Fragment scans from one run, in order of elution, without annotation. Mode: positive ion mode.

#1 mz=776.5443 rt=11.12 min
[117.0913:29]
[175.1332:32]
[186.1259:44]
[233.1735:28]
[380.2469:57]
[389.2520:38]
[409.2668:87]
[409.7695:27]
[438.2878:97]
[438.7928:50]
[447.2945:43]
[467.3080:100]
[467.8116:40]
[496.3292:90]
[496.8314:47]
[505.3344:30]
[525.3490:57]
[525.8521:40]
[554.3724:53]
[583.3925:37]
[612.4116:30]
[621.4188:30]

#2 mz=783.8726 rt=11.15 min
[117.0931:1]
[186.1244:1]
[380.2472:2]
[389.2524:2]
[409.2660:3]
[409.7683:2]
[438.2893:4]
[438.7905:2]
[447.2937:2]
[467.3103:5]
[467.8102:2]
[496.3295:3]
[496.8316:2]
[525.3508:3]
[525.8526:2]
[554.3717:3]
[554.8754:2]
[583.3915:2]
[621.4239:1]
[679.4631:2]
[737.5051:2]
[783.8724:100]

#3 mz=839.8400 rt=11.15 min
[783.5387:68]
[783.6570:3]
[783.8731:100]
[784.0840:2]
[784.2061:63]
[784.5370:35]
[784.8738:16]
[785.2045:5]
[785.5521:2]

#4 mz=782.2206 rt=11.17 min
[117.0910:33]
[351.2266:33]
[380.2470:63]
[389.2503:34]
[409.2673:71]
[409.7692:40]
[438.2877:89]
[438.7873:45]
[447.2929:50]
[467.3075:96]
[467.8102:38]
[496.3303:100]
[496.8302:43]
[505.3377:37]
[525.3493:94]
[525.8551:35]
[554.3708:75]
[554.8697:33]
[583.3928:40]
[621.4228:39]
[679.4603:42]
[737.5031:49]

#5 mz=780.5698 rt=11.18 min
[186.1238:30]
[313.2007:29]
[380.2463:48]
[380.7463:31]
[389.2523:35]
[409.2666:64]
[438.2892:93]
[438.7884:47]
[447.2961:35]
[467.3091:100]
[467.8119:41]
[496.3286:80]
[496.8286:53]
[525.3523:69]
[525.8527:39]
[554.3742:59]
[554.8710:36]
[583.3909:31]
[583.8928:30]
[612.4123:31]
[679.4627:36]
[737.5004:35]

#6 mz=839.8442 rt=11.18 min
[783.5372:76]
[783.8710:100]
[784.1286:3]
[784.2068:59]
[784.5404:40]
[784.8787:18]
[785.2089:5]
[785.8759:2]

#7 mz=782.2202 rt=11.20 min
[117.0927:29]
[186.1242:27]
[380.2464:49]
[389.2514:33]
[409.2668:70]
[438.2883:83]
[438.7896:43]
[447.2946:44]
[467.3094:88]
[467.8096:48]
[496.3308:100]
[496.8313:49]
[505.3358:42]
[525.3498:69]
[525.8530:44]
[554.3707:58]
[554.8724:42]
[563.3773:36]
[583.3945:37]
[621.4193:42]
[679.4587:41]
[737.5028:46]

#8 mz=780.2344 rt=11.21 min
[351.2263:30]
[380.2445:49]
[389.2508:30]
[409.2676:73]
[409.7693:45]
[438.2880:97]
[438.7889:52]
[447.2934:45]
[467.3089:88]
[467.8094:58]
[496.3296:100]
[496.8321:64]
[505.3345:32]
[525.3504:62]
[525.8535:45]
[554.3696:53]
[554.8741:44]
[583.3922:49]
[583.8946:35]
[612.4122:33]
[621.4167:29]
[737.5006:31]

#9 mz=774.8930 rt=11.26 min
[117.0910:34]
[233.1744:29]
[351.2270:27]
[380.2462:57]
[380.7505:24]
[389.2520:38]
[409.2663:72]
[409.7675:25]
[438.2895:100]
[438.7892:49]
[447.2926:36]
[467.3088:88]
[467.8094:37]
[496.3304:74]
[496.8318:43]
[505.3353:39]
[525.3509:67]
[525.8542:34]
[554.3740:53]
[554.8724:31]
[563.3752:27]
[583.3926:44]

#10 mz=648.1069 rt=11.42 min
[447.3058:6]
[648.1046:100]

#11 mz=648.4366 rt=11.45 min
[467.3154:6]
[648.4377:100]

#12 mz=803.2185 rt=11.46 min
[117.0933:5]
[380.2501:3]
[438.2848:5]
[447.2964:6]
[467.2988:5]
[505.3317:5]
[525.3563:4]
[563.3721:3]
[583.3915:4]
[612.4034:4]
[783.5394:55]
[783.7820:3]
[783.8726:59]
[784.2031:42]
[784.5379:14]
[784.8824:6]
[785.2025:4]
[803.2194:100]

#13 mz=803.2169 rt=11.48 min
[380.2444:6]
[409.2715:4]
[409.7670:5]
[438.2832:6]
[438.7882:5]
[447.2990:3]
[467.8130:3]
[495.3242:4]
[496.3264:5]
[496.8246:4]
[525.3563:7]
[525.8505:5]
[554.3752:5]
[563.3749:5]
[564.3651:3]
[612.4099:3]
[783.5400:47]
[783.8707:58]
[784.2072:28]
[784.5325:14]
[784.8765:7]
[803.2205:100]

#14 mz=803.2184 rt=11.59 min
[157.1076:2]
[380.2440:2]
[409.2651:4]
[438.2903:4]
[467.3136:3]
[467.8120:2]
[496.3315:4]
[496.8329:2]
[505.3385:2]
[525.3479:4]
[525.8499:2]
[554.3628:3]
[554.8757:2]
[583.3997:2]
[583.8964:2]
[612.4062:3]
[783.5376:6]
[783.8719:11]
[784.2109:6]
[784.5390:2]
[795.5492:2]
[803.2184:100]

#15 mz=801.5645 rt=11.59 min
[313.1966:20]
[380.2492:35]
[409.2695:60]
[437.2847:20]
[438.2891:57]
[438.7911:24]
[447.2973:33]
[467.3112:48]
[467.8080:44]
[496.3289:66]
[525.3505:40]
[554.3760:28]
[554.8689:20]
[583.3986:22]
[612.4146:33]
[621.4188:29]
[670.4516:27]
[783.5354:100]
[783.8745:85]
[784.2073:46]
[784.5482:23]
[795.5464:29]

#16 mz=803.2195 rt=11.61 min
[409.2629:3]
[409.7688:3]
[438.2854:2]
[438.7908:3]
[467.3060:4]
[467.8051:2]
[496.3325:4]
[496.8297:2]
[505.3263:3]
[525.3530:2]
[525.8475:3]
[554.3726:4]
[554.8782:3]
[583.3895:3]
[641.9382:2]
[737.4972:2]
[783.5446:7]
[783.8688:10]
[784.2036:4]
[784.5364:3]
[795.5475:2]
[803.2185:100]

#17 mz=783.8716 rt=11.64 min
[117.0930:2]
[175.1337:1]
[351.2291:1]
[380.2454:2]
[389.2551:1]
[409.2652:4]
[438.2854:3]
[438.7902:2]
[447.2921:1]
[467.3093:5]
[467.8094:3]
[496.3297:3]
[496.8300:1]
[505.3295:2]
[525.3505:3]
[554.3699:3]
[563.3722:1]
[583.8973:1]
[621.4132:2]
[679.4620:1]
[737.5048:2]
[783.8723:100]

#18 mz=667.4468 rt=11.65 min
[438.2888:5]
[651.7816:5]
[667.4485:100]

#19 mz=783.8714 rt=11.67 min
[117.0913:2]
[157.1200:1]
[186.1264:1]
[380.2447:2]
[409.2698:3]
[438.2846:5]
[438.7888:2]
[447.2983:2]
[467.3092:4]
[467.8069:2]
[468.3040:1]
[496.3354:3]
[496.8337:1]
[525.3501:3]
[525.8563:2]
[554.3693:2]
[583.3909:1]
[612.4028:1]
[612.9186:2]
[679.4608:1]
[737.4979:2]
[783.8706:100]

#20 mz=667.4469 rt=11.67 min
[651.4341:5]
[667.4521:100]

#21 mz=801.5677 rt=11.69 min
[380.2460:43]
[389.2500:39]
[409.2689:92]
[438.2886:85]
[438.7936:31]
[447.2932:50]
[467.3085:100]
[496.3315:65]
[496.8377:34]
[525.3514:76]
[525.8510:47]
[554.3684:64]
[554.8703:37]
[583.3914:54]
[583.8920:55]
[612.4156:34]
[641.4335:35]
[679.4605:39]
[737.5049:45]
[783.8694:53]
[784.2082:38]
[795.5449:47]

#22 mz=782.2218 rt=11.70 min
[99.0813:36]
[117.0902:44]
[157.1270:41]
[175.1311:43]
[273.1825:34]
[380.2465:83]
[409.2664:41]
[438.2852:100]
[447.2922:45]
[448.2892:36]
[467.3089:91]
[467.8111:51]
[496.3334:73]
[525.3469:55]
[525.8539:86]
[554.3701:60]
[554.8701:35]
[563.3799:33]
[583.3892:52]
[612.4188:50]
[679.4677:54]
[737.5020:44]

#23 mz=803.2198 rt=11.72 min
[186.1246:2]
[351.2246:2]
[371.2379:1]
[380.2448:3]
[409.2688:3]
[438.2877:5]
[438.7877:2]
[447.2926:2]
[467.3080:4]
[467.8096:2]
[496.3302:5]
[496.8310:2]
[505.3367:1]
[525.3521:3]
[525.8474:2]
[554.3725:3]
[583.3965:3]
[621.4204:2]
[641.4307:2]
[737.5042:2]
[795.5409:2]
[803.2202:100]

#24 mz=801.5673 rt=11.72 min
[117.0927:25]
[380.2435:59]
[409.2680:47]
[409.7697:31]
[438.2888:85]
[438.7876:51]
[447.2940:60]
[467.3086:66]
[467.8126:48]
[496.3337:78]
[496.8287:42]
[505.3360:36]
[525.3494:100]
[525.8547:44]
[554.3743:58]
[554.8731:40]
[583.3965:42]
[612.4180:57]
[621.4152:26]
[679.4620:27]
[737.5005:39]
[795.5471:40]

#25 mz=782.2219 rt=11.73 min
[157.1017:46]
[380.2211:23]
[409.2663:100]
[438.2852:60]
[467.3076:67]
[496.3272:72]
[496.8328:27]
[505.3355:39]
[525.3584:30]
[525.8527:29]
[554.3725:60]
[554.8808:24]
[583.3959:34]
[621.4202:25]
[679.4626:22]
[737.4995:48]

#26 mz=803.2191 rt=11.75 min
[117.0925:2]
[186.1266:2]
[380.2469:2]
[409.2699:4]
[438.2876:4]
[447.2910:2]
[467.3094:4]
[467.8117:2]
[496.3278:4]
[496.8251:2]
[525.3466:3]
[525.8531:2]
[554.3693:3]
[554.8692:2]
[563.3790:2]
[583.3920:2]
[583.8958:2]
[612.4136:2]
[679.4663:2]
[737.5010:2]
[795.5414:2]
[803.2194:100]

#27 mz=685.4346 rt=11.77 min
[683.4377:1]
[685.4365:100]

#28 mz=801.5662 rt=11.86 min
[117.0922:34]
[380.2470:40]
[389.2510:35]
[409.2650:61]
[438.2860:80]
[438.7922:45]
[447.2903:33]
[467.3093:100]
[467.8120:37]
[496.3280:74]
[496.8306:32]
[525.3510:83]
[525.8520:40]
[554.3730:70]
[554.8750:38]
[583.3902:48]
[583.8898:32]
[612.4111:46]
[621.4155:39]
[641.4328:34]
[737.5076:51]
[795.5419:46]

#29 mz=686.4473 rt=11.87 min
[685.4332:70]
[686.1167:69]
[686.4507:100]
[686.7889:70]

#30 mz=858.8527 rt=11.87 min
[802.8835:92]
[802.9629:4]
[803.2175:100]
[803.5546:87]
[803.8888:53]
[804.2233:15]
[804.5594:4]

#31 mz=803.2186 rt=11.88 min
[186.1243:2]
[380.2454:2]
[389.2529:2]
[409.2658:3]
[438.2895:4]
[438.7881:2]
[447.2933:2]
[467.3092:4]
[467.8102:2]
[496.3293:4]
[496.8284:2]
[525.3494:3]
[525.8532:2]
[554.3726:3]
[554.8724:2]
[583.3927:2]
[583.8946:1]
[612.4115:2]
[679.4612:2]
[737.5020:2]
[795.5404:2]
[803.2194:100]

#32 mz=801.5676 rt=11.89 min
[186.1265:30]
[380.2484:48]
[409.2649:71]
[409.7707:29]
[438.2886:90]
[438.7879:52]
[447.2900:42]
[467.3089:76]
[467.8134:45]
[496.3295:100]
[496.8318:43]
[505.3329:36]
[525.3485:76]
[525.8523:49]
[554.3731:50]
[554.8679:36]
[563.3777:38]
[583.3934:56]
[612.4118:49]
[621.4193:35]
[737.5005:40]
[795.5424:57]

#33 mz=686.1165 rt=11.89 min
[671.1168:6]
[686.1194:100]

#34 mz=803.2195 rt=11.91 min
[186.1248:1]
[380.2460:2]
[389.2526:1]
[409.2664:3]
[438.2885:3]
[447.2949:2]
[467.3063:3]
[467.8100:3]
[496.3295:4]
[496.8296:2]
[525.3510:3]
[525.8536:2]
[554.3702:3]
[554.8737:1]
[583.3914:2]
[583.8934:1]
[612.4127:2]
[612.9111:1]
[679.4589:1]
[737.5024:2]
[795.5428:2]
[803.2192:100]

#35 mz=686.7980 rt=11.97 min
[559.5125:6]
[686.7989:100]

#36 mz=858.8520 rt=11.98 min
[612.4127:2]
[802.5209:3]
[802.8833:68]
[803.2180:100]
[803.4377:2]
[803.5537:82]
[803.6939:2]
[803.8893:38]
[804.2244:19]
[804.5640:3]

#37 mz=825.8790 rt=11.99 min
[802.8820:73]
[803.0425:2]
[803.1222:2]
[803.2181:100]
[803.4359:2]
[803.5532:65]
[803.8878:39]
[804.2236:21]
[804.5516:7]
[822.2269:5]
[822.5621:10]
[822.9046:9]
[823.2407:4]

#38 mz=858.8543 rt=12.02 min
[467.8101:2]
[802.8841:73]
[803.2181:100]
[803.3261:3]
[803.5536:68]
[803.7480:2]
[803.8862:41]
[804.2214:15]
[804.5545:5]

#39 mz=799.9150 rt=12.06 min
[380.2462:51]
[389.2501:38]
[409.2663:78]
[409.7659:36]
[438.2872:79]
[438.7894:62]
[447.2918:33]
[467.3086:100]
[467.8106:46]
[496.3299:99]
[496.8316:62]
[525.3509:73]
[525.8521:65]
[554.3719:64]
[554.8737:47]
[583.3947:65]
[583.8945:39]
[612.4128:39]
[621.4180:33]
[641.4366:37]
[679.4598:36]
[795.5434:47]

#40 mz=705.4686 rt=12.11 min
[452.2887:10]
[481.3112:7]
[686.7972:7]
[690.1228:11]
[705.4641:100]

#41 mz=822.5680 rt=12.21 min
[380.7482:3]
[409.2695:4]
[438.7870:3]
[467.3042:6]
[467.8104:4]
[496.3311:7]
[525.3430:5]
[554.3743:3]
[621.4072:2]
[641.4375:3]
[795.5375:3]
[802.8826:48]
[803.2185:71]
[803.5499:34]
[803.8950:18]
[804.2250:7]
[804.5474:3]
[804.8597:3]
[822.5640:100]

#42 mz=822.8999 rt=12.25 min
[244.1655:3]
[371.2565:4]
[380.7479:4]
[409.2528:6]
[438.7964:7]
[467.3136:9]
[467.7989:4]
[496.3388:6]
[525.3549:4]
[583.8981:4]
[612.4059:4]
[621.4171:3]
[679.4531:3]
[795.5502:4]
[802.8843:50]
[803.0522:4]
[803.2213:67]
[803.5525:37]
[803.8894:24]
[804.2302:5]
[822.9025:100]

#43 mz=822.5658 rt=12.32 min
[117.0907:2]
[380.2477:2]
[409.2618:4]
[438.2852:4]
[438.7886:2]
[467.3025:2]
[467.8077:2]
[496.3307:4]
[496.8454:2]
[505.3369:2]
[525.3473:5]
[554.3730:3]
[554.8781:3]
[641.4326:2]
[679.4647:2]
[737.5105:2]
[802.8813:13]
[803.2194:13]
[803.5518:8]
[803.8856:4]
[804.2256:2]
[822.5660:100]

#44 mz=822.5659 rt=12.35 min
[117.0931:2]
[380.2415:2]
[409.2687:3]
[409.7647:2]
[438.2885:3]
[467.3090:4]
[467.8163:2]
[496.3295:4]
[496.8360:2]
[505.3318:2]
[525.3484:2]
[554.3572:3]
[583.3937:2]
[583.8920:2]
[612.4164:2]
[737.5051:2]
[795.5471:3]
[802.8874:9]
[803.2191:9]
[803.5561:4]
[803.8867:3]
[822.5662:100]

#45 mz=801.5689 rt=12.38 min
[157.1000:30]
[371.2410:49]
[409.2707:47]
[438.2832:49]
[438.7943:41]
[447.2946:65]
[467.3087:100]
[467.8075:60]
[496.3299:63]
[496.8370:40]
[525.3534:70]
[525.8546:41]
[554.3748:70]
[554.8786:32]
[583.4009:52]
[583.8914:38]
[612.4138:32]
[612.9183:30]
[641.4379:39]
[679.4602:36]
[737.5022:59]
[795.5433:69]

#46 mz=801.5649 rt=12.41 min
[157.1032:41]
[380.2478:39]
[380.7508:36]
[389.2458:32]
[409.2625:87]
[409.7688:39]
[429.2779:32]
[438.2881:100]
[438.7910:35]
[447.2927:33]
[467.3135:73]
[467.8110:45]
[496.3264:83]
[496.8315:67]
[525.3497:70]
[525.8515:47]
[554.3759:40]
[583.3929:36]
[583.9027:36]
[612.4128:41]
[621.4313:47]
[795.5408:65]

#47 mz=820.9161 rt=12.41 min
[175.1331:40]
[380.2519:31]
[409.2681:84]
[409.7688:32]
[438.2892:90]
[438.7914:33]
[467.3134:60]
[467.8148:38]
[496.3283:100]
[496.8307:52]
[525.3577:72]
[554.3706:72]
[563.3737:32]
[583.3952:43]
[612.4152:47]
[621.4041:32]
[670.4618:46]
[737.5021:32]
[795.5419:36]
[802.8907:54]
[803.2139:68]
[803.5554:38]

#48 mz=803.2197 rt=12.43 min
[342.2213:1]
[371.2459:2]
[380.2453:1]
[380.7503:2]
[389.2514:2]
[409.2685:3]
[438.2902:2]
[439.2920:1]
[447.2918:2]
[467.3044:3]
[467.8120:2]
[496.3332:2]
[496.8364:2]
[525.3515:4]
[554.3759:2]
[555.3807:1]
[583.3951:2]
[584.4051:2]
[612.4166:1]
[737.5085:1]
[795.5518:2]
[803.2192:100]

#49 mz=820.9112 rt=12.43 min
[380.2472:57]
[409.2638:75]
[438.2921:100]
[438.7941:38]
[447.2914:50]
[467.3077:91]
[467.8116:41]
[496.3296:83]
[496.8252:35]
[505.3362:29]
[525.3499:57]
[525.8549:44]
[554.3726:87]
[554.8708:40]
[583.3884:50]
[612.4117:42]
[641.9343:48]
[679.4610:34]
[737.5057:36]
[795.5374:53]
[802.8804:55]
[803.2177:77]

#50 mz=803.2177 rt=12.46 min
[117.0922:1]
[157.1044:2]
[342.2145:2]
[409.2666:2]
[409.7678:2]
[438.2828:4]
[438.7861:1]
[467.3043:3]
[467.8093:3]
[496.3290:3]
[496.8245:1]
[525.3499:2]
[553.3670:1]
[554.3716:2]
[612.4077:1]
[612.9099:1]
[621.4252:1]
[670.4490:1]
[737.5059:1]
[795.5342:1]
[796.5412:1]
[803.2202:100]

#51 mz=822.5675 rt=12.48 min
[380.2416:2]
[389.2539:1]
[409.2640:2]
[438.2876:4]
[447.2924:2]
[467.3090:3]
[467.8098:1]
[496.3301:3]
[496.8333:2]
[525.3534:2]
[525.8524:2]
[554.3693:3]
[554.8726:2]
[555.3674:1]
[583.3925:2]
[583.8972:2]
[612.4182:1]
[612.9178:1]
[795.5377:2]
[802.8840:1]
[803.2226:2]
[822.5674:100]

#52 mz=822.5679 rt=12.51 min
[380.2426:2]
[409.2665:4]
[409.7691:1]
[438.2863:3]
[438.7859:2]
[447.2881:2]
[467.3118:3]
[467.8109:2]
[496.3299:4]
[496.8333:2]
[525.3495:4]
[525.8526:2]
[554.3710:2]
[554.8752:2]
[583.3947:2]
[583.8927:2]
[621.4216:1]
[679.4592:2]
[737.5029:1]
[795.5402:2]
[803.2193:2]
[822.5679:100]

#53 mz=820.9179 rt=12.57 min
[117.0929:32]
[351.2242:30]
[380.2460:36]
[389.2531:30]
[409.2672:51]
[438.2867:100]
[447.2955:30]
[467.3084:99]
[467.8096:43]
[496.3291:95]
[496.8329:45]
[525.3498:68]
[525.8522:41]
[554.3741:66]
[554.8743:39]
[563.3763:32]
[583.3851:45]
[583.8962:33]
[612.4128:39]
[641.4363:47]
[737.5016:31]
[795.5444:47]

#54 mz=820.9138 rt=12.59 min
[117.0912:31]
[351.2235:33]
[380.2452:75]
[409.2713:52]
[438.2863:100]
[447.2943:56]
[467.3083:90]
[467.8105:35]
[496.3291:85]
[496.8350:48]
[525.3483:75]
[525.8529:52]
[554.3708:90]
[554.8785:43]
[583.3931:61]
[583.8999:34]
[612.4107:36]
[621.4155:30]
[641.4402:35]
[679.4603:34]
[737.5034:30]
[795.5483:33]

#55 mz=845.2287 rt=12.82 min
[495.4504:3]
[821.5901:3]
[822.2334:65]
[822.5671:100]
[822.7119:3]
[822.8346:5]
[822.8989:68]
[823.2398:40]
[823.5627:14]
[823.9006:8]
[841.5825:11]
[841.9144:15]
[842.2485:17]
[842.5804:9]
[842.9235:3]
[843.5228:4]
[843.5781:3]

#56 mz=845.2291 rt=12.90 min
[822.2339:69]
[822.5676:100]
[822.8998:62]
[823.1118:3]
[823.2360:34]
[823.5695:19]
[823.9102:6]
[824.2330:5]
[841.5787:19]
[841.9170:40]
[842.2455:25]
[842.5824:14]
[842.9234:12]
[843.2463:4]
[843.5668:3]

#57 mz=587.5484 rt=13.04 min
[587.5490:100]

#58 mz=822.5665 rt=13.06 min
[117.0922:1]
[186.1267:1]
[351.2292:1]
[380.2444:1]
[380.7421:1]
[409.2695:2]
[438.2883:2]
[438.7877:1]
[447.2922:1]
[467.3091:3]
[467.8105:1]
[496.3307:3]
[496.8246:1]
[525.3516:2]
[525.8466:2]
[554.3719:2]
[583.3884:1]
[583.8926:1]
[612.4175:1]
[641.4406:1]
[795.5355:1]
[822.5674:100]

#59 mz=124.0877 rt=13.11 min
[83.0625:35]
[107.0634:11]
[108.0680:4]
[122.0918:4]
[124.0868:100]

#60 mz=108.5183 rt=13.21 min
[57.9409:30]
[72.9398:30]
[87.0060:28]
[90.9492:13]
[96.0117:13]
[97.0106:29]
[99.9502:100]
[101.9490:21]
[102.9540:15]
[106.0146:17]

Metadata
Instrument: maXis
Method: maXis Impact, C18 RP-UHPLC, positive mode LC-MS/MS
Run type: blank
Dataset: GFOP - Food - Plate4 fermented
